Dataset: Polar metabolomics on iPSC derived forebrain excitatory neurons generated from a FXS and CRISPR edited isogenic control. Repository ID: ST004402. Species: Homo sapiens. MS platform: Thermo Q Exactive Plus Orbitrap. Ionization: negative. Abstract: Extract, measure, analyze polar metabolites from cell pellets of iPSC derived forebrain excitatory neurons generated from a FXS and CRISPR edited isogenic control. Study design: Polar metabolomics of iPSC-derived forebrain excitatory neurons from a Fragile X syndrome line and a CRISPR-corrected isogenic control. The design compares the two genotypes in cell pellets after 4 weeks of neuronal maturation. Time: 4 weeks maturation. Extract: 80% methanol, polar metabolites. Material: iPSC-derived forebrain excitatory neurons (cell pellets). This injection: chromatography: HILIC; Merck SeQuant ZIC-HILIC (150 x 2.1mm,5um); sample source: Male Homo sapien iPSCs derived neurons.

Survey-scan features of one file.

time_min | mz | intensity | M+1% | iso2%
7.50 | 198.078 | 3.5e5 | - | -
7.50 | 121.040 | 3.4e5 | - | -
7.50 | 110.035 | 3.4e5 | - | -
7.50 | 187.062 | 3.3e5 | - | -
7.50 | 108.019 | 3.1e5 | - | -
7.50 | 177.077 | 3.0e5 | - | -
7.50 | 144.056 | 3.0e5 | - | -
7.50 | 98.023 | 2.9e5 | - | -
7.50 | 173.046 | 2.9e5 | - | -
7.50 | 160.051 | 2.8e5 | - | -
7.50 | 149.046 | 2.7e5 | - | -
7.50 | 161.046 | 2.7e5 | - | -
7.50 | 202.073 | 2.5e5 | - | -
7.50 | 137.035 | 2.5e5 | - | -
7.50 | 146.035 | 2.4e5 | - | -
7.50 | 146.071 | 2.4e5 | - | -
7.50 | 116.024 | 2.4e5 | - | -
7.50 | 125.035 | 2.4e5 | - | -
7.50 | 210.078 | 2.4e5 | - | -
7.51 | 293.176 | 3.1e5 | 20 | 2
7.53 | 80.915 | 9.0e5 | - | -
7.53 | 78.918 | 7.8e5 | - | -
7.53 | 328.169 | 2.7e5 | 17 | 29
7.55 | 208.934 | 1.8e6 | - | -
7.55 | 210.931 | 7.4e5 | - | -
7.55 | 258.921 | 3.2e5 | - | -
7.56 | 312.909 | 4.6e5 | 25 | 42
7.56 | 330.919 | 3.4e5 | - | -
7.56 | 276.932 | 2.5e5 | - | -
7.58 | 286.912 | 8.5e5 | - | -
7.58 | 138.874 | 4.9e5 | - | -
7.58 | 136.876 | 4.8e5 | - | -
7.58 | 245.043 | 2.6e5 | 4 | -
7.60 | 80.964 | 8.1e5 | - | -
7.60 | 122.071 | 4.9e5 | - | -
7.60 | 288.909 | 3.4e5 | - | -
7.60 | 377.086 | 2.8e5 | - | -
7.62 | 292.104 | 1.1e6 | 13 | -
7.62 | 169.097 | 3.5e5 | 11 | -
7.63 | 285.046 | 6.6e5 | 5 | 4
7.63 | 280.104 | 2.7e5 | - | -
7.65 | 232.924 | 1.1e6 | - | -
7.65 | 78.958 | 3.5e5 | - | -
7.72 | 96.921 | 3.4e5 | - | -
7.75 | 98.966 | 1.1e6 | - | -
7.75 | 146.866 | 8.8e5 | - | -
7.75 | 89.023 | 5.6e5 | - | -
7.75 | 148.863 | 3.1e5 | - | -
7.77 | 75.007 | 6.0e5 | - | -
7.77 | 84.942 | 3.6e5 | - | -
7.79 | 144.869 | 9.1e5 | - | -
7.79 | 142.050 | 9.1e5 | - | -
7.79 | 246.057 | 4.8e5 | - | -
7.79 | 134.882 | 3.0e5 | - | -
7.82 | 130.888 | 4.6e6 | 11 | 40
7.82 | 128.891 | 4.0e6 | 12 | -
7.82 | 96.968 | 3.2e6 | - | -
7.82 | 92.927 | 2.5e6 | - | -
7.82 | 94.924 | 1.9e6 | - | -
7.82 | 126.935 | 1.2e6 | - | -
7.82 | 128.932 | 8.7e5 | - | -
7.82 | 117.018 | 5.5e5 | - | -
7.82 | 82.945 | 4.6e5 | - | -
7.82 | 198.954 | 4.0e5 | - | -
7.84 | 162.841 | 2.1e6 | - | -
7.84 | 164.839 | 2.1e6 | - | -
7.84 | 128.034 | 1.6e6 | - | -
7.84 | 163.839 | 1.2e6 | - | -
7.84 | 165.836 | 1.2e6 | - | -
7.84 | 166.834 | 9.7e5 | - | -
7.84 | 167.833 | 4.7e5 | - | -
7.84 | 168.831 | 3.6e5 | - | -
7.84 | 172.957 | 3.3e5 | - | -
7.87 | 217.048 | 8.6e6 | 7 | 35
7.87 | 208.934 | 2.1e6 | - | -
7.87 | 181.071 | 1.4e6 | - | -
7.87 | 210.931 | 8.6e5 | - | -
7.87 | 308.099 | 7.7e5 | 10 | 2
7.87 | 211.973 | 3.6e5 | - | -
7.87 | 213.970 | 2.9e5 | - | -
7.87 | 207.068 | 2.9e5 | - | -
7.87 | 118.903 | 2.7e5 | - | -
7.89 | 215.032 | 1.1e7 | 7 | 35
7.89 | 142.050 | 1.3e6 | 7 | -
7.89 | 134.894 | 4.9e5 | - | -
7.89 | 120.056 | 3.6e5 | - | -
7.89 | 152.871 | 2.8e5 | - | -
7.89 | 170.832 | 2.7e5 | - | -
7.91 | 246.922 | 3.5e5 | - | -
7.91 | 132.867 | 2.9e5 | - | -
7.91 | 248.919 | 2.4e5 | - | -
7.99 | 176.009 | 6.5e5 | - | -
7.99 | 120.056 | 3.7e5 | - | -
7.99 | 112.039 | 2.7e5 | - | -
8.04 | 118.050 | 1.6e7 | 4 | -
8.04 | 74.023 | 1.4e6 | - | -
8.04 | 89.023 | 6.6e5 | - | -
8.04 | 72.008 | 2.4e5 | - | -
8.06 | 195.050 | 2.2e6 | 6 | -
8.06 | 203.028 | 2.4e5 | - | -
8.06 | 259.091 | 9.8e5 | - | -
8.08 | 116.070 | 1.1e6 | - | -
8.11 | 298.114 | 1.6e6 | 12 | 3
8.11 | 165.040 | 3.5e5 | - | -
8.13 | 109.039 | 1.2e6 | - | -
8.13 | 82.028 | 4.1e5 | - | -
8.13 | 81.044 | 3.2e5 | - | -
8.13 | 82.040 | 2.8e5 | - | -
8.16 | 130.050 | 1.1e6 | 6 | -
8.16 | 171.006 | 5.8e5 | - | -
8.20 | 88.039 | 1.9e6 | 4 | -
8.21 | 367.105 | 4.0e5 | 14 | 4
8.23 | 179.055 | 3.5e5 | - | -
8.25 | 113.023 | 3.0e5 | - | -
8.28 | 154.061 | 1.7e6 | 7 | -
8.35 | 165.018 | 1.2e6 | 8 | -
8.35 | 325.125 | 3.0e5 | 10 | -
8.37 | 130.086 | 1.2e6 | - | -
8.37 | 121.028 | 7.4e5 | 8 | -
8.40 | 145.061 | 7.6e6 | 6 | -
8.40 | 124.006 | 2.5e6 | 3 | 4
8.40 | 127.050 | 7.3e5 | - | -
8.40 | 313.113 | 4.6e5 | 13 | 1
8.40 | 292.059 | 2.5e5 | 8 | 3
8.42 | 193.035 | 1.6e6 | 8 | -
8.42 | 167.043 | 4.0e5 | - | -
8.42 | 540.054 | 4.7e5 | 18 | 5
8.42 | 662.103 | 3.5e5 | 24 | 7
8.44 | 118.050 | 7.5e5 | - | -
8.47 | 106.040 | 5.0e6 | - | -
8.47 | 107.035 | 2.9e6 | 4 | -
8.47 | 145.051 | 1.3e6 | - | -
8.47 | 109.039 | 1.2e6 | 5 | -
8.47 | 131.035 | 1.0e6 | 7 | -
8.47 | 91.029 | 6.7e5 | - | -
8.47 | 118.040 | 6.1e5 | 7 | -
8.47 | 122.035 | 5.9e5 | - | -
8.47 | 121.051 | 5.6e5 | - | -
8.47 | 120.056 | 5.2e5 | 5 | -
8.47 | 105.045 | 4.0e5 | - | -
8.47 | 121.040 | 3.4e5 | - | -
8.47 | 108.019 | 3.1e5 | - | -
8.47 | 172.062 | 2.7e5 | - | -
8.49 | 487.179 | 8.3e5 | 19 | 4
8.49 | 89.023 | 5.3e5 | - | -
8.49 | 466.124 | 4.8e5 | 17 | 3
8.54 | 341.109 | 1.2e6 | 14 | 3
8.54 | 131.045 | 5.8e5 | - | -
8.54 | 93.033 | 4.1e5 | - | -
8.54 | 473.163 | 2.5e5 | 18 | 7
8.57 | 161.045 | 3.7e6 | 6 | 1
8.57 | 188.056 | 1.6e6 | 8 | -
8.57 | 118.050 | 5.1e5 | - | -
8.57 | 404.105 | 4.7e5 | 14 | -
8.57 | 99.044 | 3.7e5 | - | -
8.57 | 377.086 | 3.3e5 | - | -
8.64 | 104.034 | 6.6e5 | - | -
8.64 | 89.023 | 4.7e5 | - | -
8.64 | 172.957 | 2.9e5 | - | -
8.66 | 130.086 | 1.1e6 | - | -
8.69 | 94.979 | 2.2e6 | - | -
8.69 | 154.061 | 1.8e6 | - | -
8.69 | 76.969 | 5.5e5 | - | -
8.69 | 148.051 | 3.9e5 | 8 | -
8.71 | 91.029 | 4.8e5 | - | -
8.71 | 231.060 | 2.8e5 | 8 | -
8.74 | 104.034 | 2.5e6 | - | -
8.74 | 306.077 | 7.5e5 | 11 | 5
8.78 | 74.023 | 1.3e6 | - | -
8.78 | 130.086 | 1.2e6 | - | -
8.78 | 168.027 | 4.0e5 | - | -
8.81 | 146.045 | 1.3e7 | 6 | -
8.81 | 102.055 | 1.8e6 | - | -
8.81 | 174.030 | 5.0e5 | - | -
8.81 | 315.081 | 4.7e5 | 14 | 1
8.83 | 115.002 | 8.2e5 | - | -
8.86 | 128.034 | 2.8e6 | 6 | -
8.86 | 114.018 | 2.2e6 | - | -
8.86 | 74.023 | 1.4e6 | 3 | -
8.86 | 214.048 | 1.2e6 | 5 | -
8.86 | 132.029 | 9.3e5 | - | -
8.86 | 343.076 | 3.9e5 | 12 | -
8.86 | 175.037 | 3.4e5 | - | -
8.86 | 304.115 | 2.7e5 | 9 | 2
8.88 | 174.040 | 9.9e7 | 7 | 1
8.88 | 130.050 | 7.2e6 | 5 | -
8.88 | 148.051 | 4.0e5 | - | -
8.88 | 136.051 | 3.7e5 | - | -
8.88 | 371.071 | 3.6e5 | - | -
8.88 | 92.024 | 3.4e5 | - | -
8.90 | 156.029 | 1.1e6 | 9 | -
8.90 | 112.039 | 7.7e5 | 8 | -
8.93 | 130.086 | 1.2e6 | - | -
8.93 | 115.002 | 9.0e5 | - | -
8.93 | 174.048 | 6.9e5 | - | -
8.93 | 89.023 | 4.6e5 | - | -
8.95 | 88.039 | 2.4e6 | - | -
8.97 | 93.033 | 4.8e5 | - | -
8.97 | 80.964 | 3.5e5 | - | -
9.00 | 132.056 | 1.4e6 | - | -
